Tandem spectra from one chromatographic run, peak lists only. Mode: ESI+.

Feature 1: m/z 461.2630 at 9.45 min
m/z	Relative intensity
274.186	1.00
212.123	0.98
339.163	0.64
316.122	0.62
393.098	0.59
414.225	0.59
399.299	0.55
403.285	0.55
192.024	0.52
335.196	0.52
373.269	0.52
221.112	0.50
229.187	0.45
377.203	0.43
243.150	0.41
305.222	0.41
356.135	0.41
379.114	0.41

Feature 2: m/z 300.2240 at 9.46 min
m/z	Relative intensity
90.057	1.00
95.087	0.38
228.234	0.21
109.103	0.17
282.182	0.17
72.045	0.16
256.208	0.16
282.218	0.16
284.239	0.15
300.222	0.15
71.085	0.13
147.998	0.13
282.243	0.12
79.054	0.12
159.007	0.12
91.056	0.11
136.018	0.11
85.106	0.11

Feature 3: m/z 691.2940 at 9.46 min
m/z	Relative intensity
357.145	1.00
358.157	0.22
643.341	0.10
445.232	0.09
651.404	0.08
519.264	0.08
650.374	0.07
394.215	0.07
469.241	0.07
551.274	0.06
522.379	0.05
651.384	0.05
249.152	0.05
520.279	0.05
650.290	0.05
335.217	0.05
631.291	0.05
425.254	0.04

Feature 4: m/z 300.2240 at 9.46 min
m/z	Relative intensity
95.082	1.00
109.101	0.86
90.059	0.83
90.054	0.57
81.072	0.55
123.113	0.43
169.107	0.38
255.186	0.38
57.074	0.37
119.090	0.35
72.047	0.34
79.055	0.33
270.233	0.29
285.164	0.26
211.207	0.26
189.897	0.25
70.080	0.24
201.145	0.22

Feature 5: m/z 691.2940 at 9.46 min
m/z	Relative intensity
357.148	1.00
665.998	0.15
358.167	0.14
680.218	0.07
69.072	0.06
459.244	0.06
358.147	0.05
551.280	0.05
647.188	0.05
369.229	0.05
678.469	0.04
350.384	0.04
680.083	0.04
291.185	0.03
519.239	0.03
321.218	0.03
633.396	0.03
650.351	0.03

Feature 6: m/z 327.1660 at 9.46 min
m/z	Relative intensity
269.129	1.00
256.223	0.80
269.112	0.63
239.147	0.47
286.221	0.38
241.091	0.33
225.091	0.33
218.163	0.30
224.245	0.29
224.085	0.27
245.100	0.25
131.059	0.24
177.130	0.23
201.071	0.23
135.081	0.22
198.134	0.22
251.050	0.22
105.078	0.21

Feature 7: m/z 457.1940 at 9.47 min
m/z	Relative intensity
335.154	1.00
376.178	0.18
375.128	0.05
397.177	0.04
353.172	0.04
358.148	0.04
359.247	0.03
357.253	0.03
121.103	0.03
389.247	0.03

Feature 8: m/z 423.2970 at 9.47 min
m/z	Relative intensity
394.214	1.00
89.059	0.76
366.179	0.57
357.149	0.49
395.202	0.39
405.280	0.37
290.122	0.35
117.092	0.34
127.072	0.31
193.089	0.30
349.197	0.30
377.277	0.30
409.192	0.30
216.122	0.29
299.106	0.27
131.070	0.25
323.146	0.25
349.276	0.25

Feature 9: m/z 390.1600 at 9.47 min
m/z	Relative intensity
152.087	1.00
197.831	0.79
349.176	0.64
309.176	0.53
82.069	0.51
165.101	0.49
332.196	0.49
331.161	0.41
322.969	0.40
373.250	0.37
209.090	0.35
328.269	0.35
253.115	0.34
349.244	0.34
350.242	0.32
317.201	0.32
136.127	0.31
155.082	0.31

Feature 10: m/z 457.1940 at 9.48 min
m/z	Relative intensity
335.154	1.00
376.185	0.23
336.155	0.05
269.140	0.04
376.161	0.04
394.195	0.04
429.191	0.04
312.030	0.03
334.198	0.03
203.144	0.03
232.911	0.03
422.294	0.03
299.193	0.02

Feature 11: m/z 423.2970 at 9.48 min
m/z	Relative intensity
89.058	1.00
342.174	0.77
394.210	0.63
216.111	0.48
301.094	0.48
151.103	0.40
85.104	0.38
133.086	0.36
334.174	0.35
133.097	0.31
85.099	0.28
217.120	0.27
365.158	0.27
311.230	0.26
315.207	0.26
330.124	0.25
289.248	0.24
353.293	0.24

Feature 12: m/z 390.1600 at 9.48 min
m/z	Relative intensity
349.254	1.00
373.343	0.80
291.233	0.66
309.167	0.66
374.179	0.64
267.217	0.62
306.220	0.59
225.155	0.48
349.274	0.41
105.033	0.37
349.222	0.37
263.138	0.36
309.181	0.36
373.230	0.36
123.116	0.34
164.152	0.34
316.214	0.34
349.102	0.34

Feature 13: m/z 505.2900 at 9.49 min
m/z	Relative intensity
424.145	1.00
341.142	0.52
424.170	0.31
369.136	0.28
465.265	0.28
487.238	0.26
389.102	0.26
472.279	0.25
297.140	0.22
235.135	0.21
107.951	0.20
277.086	0.20
366.123	0.20
135.079	0.19
236.161	0.19
277.051	0.19
464.135	0.19
242.214	0.17

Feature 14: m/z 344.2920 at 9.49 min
m/z	Relative intensity
303.242	1.00
259.238	1.00
263.119	0.63
233.144	0.58
327.208	0.50
231.120	0.47
263.172	0.47
169.014	0.45
339.350	0.45
235.152	0.42
263.132	0.42
344.290	0.42
162.123	0.40
303.224	0.39
81.070	0.37
163.141	0.35
169.098	0.35
294.838	0.35

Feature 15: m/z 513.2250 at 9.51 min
m/z	Relative intensity
335.191	1.00
351.138	0.48
456.209	0.32
426.242	0.30
245.097	0.23
138.064	0.21
381.674	0.19
409.781	0.19
287.190	0.18
473.175	0.18
99.122	0.17
361.146	0.17
204.180	0.17
261.184	0.17
286.123	0.17
436.237	0.17
485.322	0.17
253.155	0.16

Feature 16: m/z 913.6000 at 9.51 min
m/z	Relative intensity
913.608	1.00
324.226	0.08
830.886	0.06
892.805	0.05
842.825	0.05
832.968	0.05
792.459	0.04
449.151	0.04
735.086	0.04
661.422	0.04
401.224	0.03
579.397	0.03
869.303	0.03
675.371	0.03
802.302	0.03
580.199	0.03
642.209	0.03
195.129	0.03

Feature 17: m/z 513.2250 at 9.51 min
m/z	Relative intensity
89.069	1.00
351.123	0.44
448.282	0.36
235.138	0.30
504.328	0.30
357.141	0.27
432.254	0.25
413.245	0.20
464.711	0.19
492.260	0.18
235.984	0.18
242.146	0.18
460.308	0.17
351.140	0.16
391.175	0.16
423.263	0.16
141.160	0.16
210.081	0.16

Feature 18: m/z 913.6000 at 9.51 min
m/z	Relative intensity
913.607	1.00
827.958	0.07
897.803	0.06
882.970	0.05
911.978	0.05
899.628	0.05
357.157	0.04
531.233	0.04
744.120	0.03
809.341	0.03
811.982	0.03
898.342	0.03
637.528	0.03
747.377	0.03
876.467	0.03
480.265	0.03
557.271	0.03
908.101	0.03

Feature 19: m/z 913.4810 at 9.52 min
m/z	Relative intensity
913.479	1.00
601.344	0.02
782.525	0.02
895.602	0.01
438.222	0.01
887.924	0.01
898.801	0.01
490.277	0.01
873.086	0.01
791.946	0.01
413.204	0.01
101.022	0.01
897.327	0.01
416.921	0.01
867.207	0.01
601.308	0.01
427.303	0.01
823.108	0.01

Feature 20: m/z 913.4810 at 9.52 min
m/z	Relative intensity
913.476	1.00
535.728	0.03
675.023	0.02
729.944	0.01
779.789	0.01
843.297	0.01
861.441	0.01
726.688	0.01
467.717	0.01
683.170	0.01
635.125	0.01
826.408	0.01
869.148	0.01
428.205	0.01
692.869	0.01
822.248	0.01
865.458	0.01
757.058	0.01

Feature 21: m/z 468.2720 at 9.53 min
m/z	Relative intensity
428.137	1.00
423.316	0.93
347.141	0.80
157.093	0.76
196.146	0.71
171.110	0.66
304.266	0.61
439.268	0.61
353.291	0.59
79.056	0.56
99.081	0.56
292.128	0.56
372.316	0.56
387.156	0.56
407.320	0.54
81.037	0.49
276.724	0.49
327.173	0.49

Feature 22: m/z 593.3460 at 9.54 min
m/z	Relative intensity
463.991	1.00
405.701	0.74
260.136	0.67
338.242	0.65
397.081	0.61
491.266	0.57
407.140	0.54
575.333	0.54
407.250	0.48
468.156	0.48
429.236	0.44
446.176	0.44
542.336	0.44
404.244	0.43
265.027	0.39
325.254	0.39
372.171	0.39
402.278	0.39

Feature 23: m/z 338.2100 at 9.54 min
m/z	Relative intensity
264.208	1.00
111.120	0.87
178.092	0.69
203.187	0.53
298.215	0.51
178.098	0.44
249.138	0.44
121.063	0.41
93.073	0.37
125.029	0.32
94.038	0.31
273.119	0.29
265.102	0.27
323.193	0.27
207.108	0.26
235.128	0.26
69.074	0.25
80.020	0.25

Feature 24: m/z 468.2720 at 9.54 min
m/z	Relative intensity
212.064	1.00
269.193	0.80
450.276	0.76
239.241	0.70
280.907	0.70
451.358	0.66
428.208	0.64
414.245	0.60
327.254	0.58
419.193	0.56
112.116	0.52
94.042	0.50
136.926	0.50
428.003	0.50
133.082	0.48
293.274	0.48
109.067	0.46
382.277	0.44

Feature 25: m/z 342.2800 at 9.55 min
m/z	Relative intensity
113.037	1.00
217.060	0.67
237.131	0.66
324.243	0.31
261.047	0.30
269.115	0.23
159.065	0.23
83.092	0.20
130.069	0.20
144.996	0.19
283.224	0.18
113.025	0.16
159.044	0.16
175.053	0.16
324.276	0.16
174.125	0.16
195.085	0.16
219.140	0.16

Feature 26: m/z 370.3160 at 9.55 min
m/z	Relative intensity
329.194	1.00
219.182	0.61
330.223	0.49
233.149	0.38
271.083	0.38
288.275	0.33
353.322	0.33
160.076	0.32
195.102	0.32
229.167	0.32
186.126	0.30
207.211	0.30
213.166	0.30
330.193	0.29
156.077	0.28
173.057	0.28
200.124	0.28
243.120	0.28

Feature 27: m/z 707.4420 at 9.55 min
m/z	Relative intensity
668.390	1.00
689.435	0.31
666.007	0.30
690.333	0.27
99.992	0.25
287.234	0.25
427.253	0.25
591.095	0.25
453.175	0.24
625.300	0.23
662.231	0.23
466.092	0.22
691.257	0.22
485.316	0.21
622.414	0.21
486.939	0.20
589.353	0.20
632.318	0.20

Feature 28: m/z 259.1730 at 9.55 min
m/z	Relative intensity
245.122	1.00
231.121	0.09
101.046	0.09
161.084	0.09
229.095	0.09
95.093	0.08
244.104	0.08
217.174	0.08
105.039	0.07
105.017	0.06
118.928	0.06
163.113	0.06
231.106	0.06
162.123	0.06
132.974	0.05
174.089	0.05
136.933	0.05
177.966	0.05

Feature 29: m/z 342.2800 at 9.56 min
m/z	Relative intensity
217.054	1.00
301.075	0.22
137.100	0.21
105.071	0.18
84.086	0.17
177.089	0.15
147.123	0.14
255.131	0.13
183.118	0.11
209.074	0.11
248.145	0.10
308.864	0.10
202.156	0.09
229.149	0.09
119.011	0.09
169.032	0.09
287.100	0.09
302.088	0.09

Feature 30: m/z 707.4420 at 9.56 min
m/z	Relative intensity
335.229	1.00
201.096	0.65
373.201	0.45
279.116	0.40
624.942	0.36
662.346	0.35
123.937	0.33
187.150	0.33
450.995	0.31
177.117	0.30
277.242	0.30
411.088	0.30
135.115	0.26
417.225	0.26
223.042	0.25
561.294	0.25
591.280	0.25
223.139	0.24

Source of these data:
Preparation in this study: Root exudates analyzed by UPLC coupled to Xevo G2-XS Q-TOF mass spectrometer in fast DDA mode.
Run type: pooled QC
Study: CoverCrop RootExudates LCMS/MS DDA
Repository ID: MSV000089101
